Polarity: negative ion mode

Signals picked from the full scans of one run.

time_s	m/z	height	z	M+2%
1087	554.718	2.1e1	-	-
1087	557.688	1.6e1	-	-
1087	683.643	2.4e1	-	-
1087	456.752	1.5e1	-	-
1087	713.631	9.5e0	-	-
1088	642.655	2.7e1	-	-
1088	568.719	2.6e1	-	-
1088	701.613	1.7e1	-	-
1088	888.500	8.1e0	-	-
1088	539.721	2.1e1	-	-
1089	215.865	1.3e1	-	-
1089	755.601	1.2e1	-	-
1089	772.566	6.1e0	-	-
1089	144.935	9.1e0	-	-
1090	646.632	1.0e1	-	-
1091	613.687	2.3e1	-	-
1091	537.718	2.1e1	-	-
1091	217.860	5.7e1	-	-
1091	162.930	1.4e1	-	-
1091	457.773	1.4e1	-	-
1091	566.701	1.4e1	-	-
1091	376.808	1.1e1	-	-
1091	560.689	1.1e1	-	-
1092	469.770	4.5e1	-	-
1092	730.598	1.2e1	-	-
1092	162.978	6.4e0	-	-
1092	556.710	1.1e1	-	-
1093	217.863	5.8e1	-	-
1093	261.872	1.7e1	-	-
1093	219.874	1.1e1	-	-
1093	171.874	1.1e1	-	-
1093	100.952	1.6e1	-	-
1093	494.702	1.2e1	-	-
1093	616.693	1.0e1	-	-
1094	335.801	1.9e1	-	-
1094	605.663	1.3e1	-	-
1094	508.733	1.1e1	-	-
1094	654.621	1.4e1	-	-
1094	582.700	7.1e0	-	-
1094	245.808	6.1e0	-	-
1095	129.883	1.3e1	-	-
1095	260.867	1.2e1	-	-
1095	118.997	6.1e0	-	-
1095	464.716	3.0e0	-	-
1095	540.686	7.1e0	-	-
1095	104.927	6.1e0	-	-
1095	637.652	4.1e0	-	-
1096	330.803	7.1e0	-	-
1096	144.899	3.0e0	-	-
1096	190.872	1.3e1	-	-
1096	171.881	1.1e1	-	-
1096	435.730	1.0e1	-	-
1096	414.750	7.3e0	-	-
1096	298.818	7.2e0	-	-
1096	392.797	6.6e0	-	-
1096	726.612	6.1e0	-	-
1096	387.789	5.5e0	-	-
1096	351.847	5.1e0	-	-
1097	173.871	5.4e1	-	-
1097	377.800	9.1e0	-	-
1097	391.792	8.5e0	-	-
1097	569.701	6.9e0	-	-
1097	196.883	5.2e0	-	-
1098	152.900	2.3e1	-	-
1098	496.728	1.9e1	-	-
1098	162.896	1.8e1	-	-
1098	526.742	3.0e0	-	-
1099	485.743	7.1e0	-	-
1099	157.931	4.1e0	-	-
1099	100.956	1.1e1	-	-
1099	174.957	4.1e0	-	-
1100	375.788	9.1e0	-	-
1100	319.800	7.3e0	-	-
1101	161.896	9.4e0	-	-
1101	542.717	5.9e0	-	-
1101	531.714	5.1e0	-	-
1102	134.990	1.2e1	-	-
1102	104.930	7.1e0	-	-
1102	642.633	6.4e0	-	-
1102	134.869	5.1e0	-	-
1102	307.859	4.4e1	-	-
1102	129.883	1.2e1	-	-
1102	581.632	3.0e0	-	-
1103	262.860	3.6e1	-	-
1103	171.875	7.1e0	-	-
1103	134.985	1.2e1	-	-
1103	422.748	6.1e0	-	-
1103	144.945	6.1e0	-	-
1103	129.930	4.1e0	-	-
1103	646.683	4.1e0	-	-
1104	190.930	5.5e1	-	-
1104	136.907	1.0e1	-	-
1104	290.807	1.0e1	-	-
1104	362.781	7.1e0	-	-
1104	105.936	8.1e0	-	-
1105	218.873	3.2e1	-	-
1105	117.935	9.1e0	-	-
1105	298.816	9.0e0	-	-
1105	217.863	4.6e1	-	-
1105	263.865	3.8e1	-	-
1106	174.879	2.2e1	-	-
1106	156.898	1.1e1	-	-
1106	647.650	4.1e0	-	-
1106	751.542	3.0e0	-	-
1106	611.136	6.1e0	-	-
1106	494.731	6.1e0	-	-
1107	687.629	8.1e0	-	-
1107	322.833	4.9e0	-	-
1108	115.920	7.0e0	-	-
1109	352.851	1.9e1	-	-
1109	101.941	1.0e1	-	-
1109	194.907	7.1e0	-	-
1109	358.809	4.1e0	-	-
1109	231.876	4.1e0	-	-
1110	100.953	9.5e0	-	-
1110	218.872	2.5e1	-	-
1110	420.790	9.1e0	-	-
1110	454.777	8.1e0	-	-
1110	252.832	6.1e0	-	-
1111	338.855	5.1e0	-	-
1111	191.930	7.1e0	-	-
1112	178.979	1.9e1	-	-
1112	116.931	1.3e1	-	-
1112	379.785	1.0e1	-	-
1112	186.877	8.1e0	-	-
1113	263.865	3.0e1	-	-
1113	144.951	6.5e0	-	-
1113	260.866	5.7e0	-	-
1113	270.869	5.1e0	-	-
1113	385.734	2.0e0	-	-
1113	554.711	9.1e0	-	-
1113	134.868	8.1e0	-	-
1113	541.698	6.1e0	-	-
1113	100.935	6.0e0	-	-
1114	174.877	1.8e1	-	-
1114	118.946	7.1e0	-	-
1114	136.912	6.1e0	-	-
1114	162.894	1.8e1	-	-
1114	162.986	1.5e1	-	-
1114	105.936	1.2e1	-	-
1114	306.863	6.1e0	-	-
1114	115.923	4.1e0	-	-
1114	135.906	4.1e0	-	-
1114	517.729	3.0e0	-	-
1114	454.755	3.0e0	-	-
1115	218.868	2.0e1	-	-
1115	350.830	9.1e0	-	-
1115	525.723	6.1e0	-	-
1115	430.766	5.1e0	-	-
1115	134.984	1.5e1	-	-
1115	161.902	6.7e0	-	-
1116	173.874	3.8e1	-	-
1116	150.917	1.5e1	-	-
1117	469.778	1.2e1	-	-
1117	117.940	6.1e0	-	-
1117	128.932	3.3e0	-	-
1117	148.892	5.1e0	-	-
1117	267.860	3.0e0	-	-
1118	180.901	1.1e1	-	-
1118	265.871	3.0e0	-	-
1118	639.637	2.0e0	-	-
1118	217.858	2.2e1	-	-
1118	162.980	1.6e1	-	-
1118	178.974	1.1e1	-	-
1118	362.791	4.1e0	-	-
1118	104.928	3.0e0	-	-
1119	118.994	1.3e1	-	-
1119	130.887	4.1e0	-	-
1119	526.716	3.0e0	-	-
1119	206.977	2.1e1	-	-
1119	158.895	8.1e0	-	-
1119	716.632	6.1e0	-	-
1119	174.957	5.1e0	-	-
1119	699.655	4.1e0	-	-
1120	101.944	8.1e0	-	-
1120	103.923	1.7e1	-	-
1121	100.954	8.1e0	-	-
1122	116.929	1.6e1	-	-
1122	150.914	1.3e1	-	-
1122	103.918	1.1e1	-	-
1122	186.877	3.8e0	-	-
1122	137.010	5.1e1	-	-
1122	217.865	2.6e1	-	-
1122	574.697	3.0e0	-	-
1123	352.848	1.6e1	-	-
1123	129.887	7.1e0	-	-
1123	478.715	3.0e0	-	-
1123	502.717	3.0e0	-	-
1124	101.940	6.1e0	-	-
1124	165.895	3.0e0	-	-
1124	161.892	9.1e0	-	-
1124	114.949	4.1e0	-	-
1125	263.864	2.0e1	-	-
1125	118.945	3.0e0	-	-
1125	601.737	3.0e0	-	-
1125	206.972	2.1e1	-	-
1125	174.880	1.9e1	-	-
1126	178.979	1.4e1	-	-
1126	156.900	9.0e0	-	-
1126	134.869	8.1e0	-	-
1126	287.765	2.0e0	-	-
1126	103.918	1.5e1	-	-
1126	160.896	1.4e1	-	-
1127	146.892	7.2e0	-	-
1127	411.769	5.1e0	-	-
1127	142.895	4.1e0	-	-
1128	159.893	1.6e1	-	-
1128	556.716	6.1e0	-	-
1128	379.777	4.1e0	-	-
1128	136.906	4.1e0	-	-
1128	149.925	3.0e0	-	-
1128	146.938	2.6e1	-	-
1128	307.851	1.9e1	-	-
1128	150.917	1.4e1	-	-
1129	217.862	2.0e1	-	-
1129	183.017	1.5e1	-	-
1129	100.935	8.1e0	-	-
1129	352.843	9.7e0	-	-
1129	105.938	9.1e0	-	-
1129	453.792	8.1e0	-	-
1129	174.962	2.0e0	-	-
1130	159.899	1.2e1	-	-
1130	134.986	1.5e1	-	-
1131	323.899	3.0e0	-	-
1131	644.663	2.0e0	-	-
1131	152.899	1.9e1	-	-
1131	217.857	1.5e1	-	-
1131	183.012	1.5e1	-	-
1131	172.886	3.7e0	-	-
1131	103.954	2.0e0	-	-
1132	146.940	2.9e1	-	-
1132	136.914	6.4e0	-	-
1132	201.867	3.0e0	-	-
1132	190.928	3.5e1	-	-
1132	452.735	4.1e0	-	-
1132	236.928	2.0e0	-	-
1133	128.927	4.1e0	-	-
1133	147.888	4.1e0	-	-
1134	154.892	3.0e0	-	-
1135	117.936	6.1e0	-	-
1135	129.886	4.1e0	-	-
1135	615.690	4.1e0	-	-
1136	570.707	9.1e0	-	-
1136	521.710	3.0e0	-	-
1136	377.763	3.0e0	-	-
1136	184.881	2.0e0	-	-
1136	146.942	2.9e1	-	-
1137	103.923	1.8e1	-	-
1137	160.897	1.0e1	-	-
1137	134.867	6.9e0	-	-
1137	395.787	6.1e0	-	-
1137	307.850	1.4e1	-	-
1137	118.943	6.1e0	-	-
1138	206.972	2.1e1	-	-
1138	136.912	3.0e0	-	-
1138	248.945	3.0e0	-	-
1138	105.940	8.7e0	-	-
1138	223.916	3.0e0	-	-
1139	129.882	8.5e0	-	-
1139	195.912	5.1e0	-	-
1139	586.737	4.1e0	-	-
1139	456.728	3.2e0	-	-
1139	615.714	3.0e0	-	-
1139	144.962	2.0e0	-	-
1139	101.941	5.1e0	-	-
1140	162.982	1.7e1	-	-
1140	100.932	6.1e0	-	-
1140	148.897	4.1e0	-	-
1141	156.897	1.1e1	-	-
1142	352.856	1.4e1	-	-
1142	207.919	5.1e0	-	-
1142	219.877	3.0e0	-	-
1142	116.931	1.7e1	-	-
1143	263.867	1.8e1	-	-
1143	183.017	1.7e1	-	-
1143	152.896	1.1e1	-	-
1143	172.867	6.1e0	-	-
1143	440.839	5.1e0	-	-
1143	115.924	5.1e0	-	-
1144	262.859	2.0e1	-	-
1144	118.991	9.7e0	-	-
1145	218.867	1.8e1	-	-
1145	105.936	7.5e0	-	-
1146	146.939	2.5e1	-	-
1146	160.893	1.4e1	-	-
1147	162.896	1.9e1	-	-
1147	112.984	7.1e0	-	-
1147	100.932	6.1e0	-	-
1148	162.985	2.1e1	-	-
1148	158.892	8.7e0	-	-
1149	164.901	1.0e1	-	-
1149	152.893	8.1e0	-	-
1150	173.871	2.2e1	-	-
1150	152.899	1.0e1	-	-
1150	217.862	1.8e1	-	-
1151	174.880	1.4e1	-	-
1151	570.701	7.1e0	-	-
1151	620.002	2.0e0	-	-
1151	144.945	4.1e0	-	-
1151	180.851	3.0e0	-	-
1152	134.986	1.6e1	-	-
1152	307.850	1.4e1	-	-
1152	156.895	9.8e0	-	-
1152	469.762	8.1e0	-	-
1152	230.864	3.0e0	-	-
1152	112.988	3.0e0	-	-
1152	512.745	2.0e0	-	-
1153	206.976	2.1e1	-	-
1153	159.899	1.3e1	-	-
1153	101.945	8.1e0	-	-
1153	105.937	5.1e0	-	-
1154	160.892	1.2e1	-	-
1154	164.894	1.1e1	-	-
1154	156.900	1.2e1	-	-
1154	234.914	6.1e0	-	-
1155	173.874	2.2e1	-	-
1155	290.819	2.0e0	-	-
1156	615.720	4.1e0	-	-
1156	570.726	3.0e0	-	-
1156	453.773	8.1e0	-	-
1156	112.982	5.1e0	-	-
1156	128.927	2.0e0	-	-
1157	183.014	1.2e1	-	-
1157	161.895	9.9e0	-	-
1157	190.931	2.4e1	-	-
1157	180.974	4.1e0	-	-
1158	146.938	1.7e1	-	-
1158	178.976	1.0e1	-	-
1158	136.907	3.0e0	-	-
1158	210.954	4.1e0	-	-
1158	335.802	3.0e0	-	-
1159	150.923	4.1e0	-	-
1159	648.648	2.0e0	-	-
1159	134.988	1.9e1	-	-
1159	161.902	5.1e0	-	-
1160	137.008	5.2e1	-	-
1160	118.997	1.2e1	-	-
1160	570.708	4.1e0	-	-
1160	150.983	2.0e0	-	-
1160	146.942	2.8e1	-	-
1160	159.891	1.2e1	-	-
1160	253.832	5.1e0	-	-
1160	256.821	3.0e0	-	-
1161	295.831	4.1e0	-	-
1161	138.908	4.1e0	-	-
1162	262.860	1.3e1	-	-
1162	114.953	3.0e0	-	-
1162	145.933	1.3e1	-	-
1162	158.890	6.1e0	-	-
1162	214.830	3.0e0	-	-
1163	186.884	3.0e0	-	-
1163	143.902	3.0e0	-	-
1164	174.880	1.1e1	-	-
1164	152.901	8.5e0	-	-
1164	116.928	2.0e1	-	-
1165	173.876	1.6e1	-	-
1165	183.013	1.5e1	-	-
1165	162.933	6.1e0	-	-
1165	129.882	3.5e0	-	-
1166	217.861	1.8e1	-	-
1166	352.856	1.3e1	-	-
1167	307.853	9.9e0	-	-
1167	178.983	9.1e0	-	-
1168	190.927	2.2e1	-	-
